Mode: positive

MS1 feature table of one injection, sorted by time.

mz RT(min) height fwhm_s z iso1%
549.539 15.77 1.8e1 4 - -
113.520 15.77 7.1e0 5 - -
182.971 15.78 3.7e1 3 - -
534.508 15.78 2.8e1 14 - -
569.591 15.78 2.0e1 4 - -
702.690 15.78 1.6e1 4 - -
518.476 15.78 1.2e1 6 - -
650.651 15.79 3.3e1 6 1 61
622.632 15.79 3.2e1 6 - -
567.573 15.79 2.5e1 14 - -
640.598 15.79 1.6e1 6 - -
559.524 15.79 1.0e1 4 - -
105.962 15.79 9.1e0 5 - -
728.741 15.79 5.1e0 5 - -
645.614 15.80 2.3e1 6 - -
652.668 15.80 2.8e1 8 - -
548.530 15.80 2.7e1 3 - -
546.512 15.80 2.1e1 4 - -
623.607 15.80 1.9e1 3 - -
714.683 15.80 1.8e1 6 - -
273.168 15.80 1.7e1 8 - -
647.637 15.80 1.7e1 4 - -
468.467 15.80 1.1e1 5 - -
250.179 15.80 1.0e1 5 - -
928.264 15.80 8.1e0 5 - -
450.389 15.80 5.1e0 4 - -
537.508 15.81 2.3e1 5 - -
228.197 15.81 1.1e1 4 - -
521.491 15.81 1.0e1 5 - -
523.506 15.82 1.9e1 4 - -
706.715 15.82 1.3e1 5 - -
716.687 15.82 1.2e1 5 - -
618.592 15.83 3.3e1 5 - -
115.968 15.83 1.9e1 17 - -
698.650 15.83 1.6e1 7 - -
672.665 15.83 1.4e1 3 - -
492.467 15.83 1.1e1 7 - -
114.021 15.83 1.1e1 4 - -
560.519 15.84 3.1e1 17 - -
646.623 15.84 3.0e1 17 - -
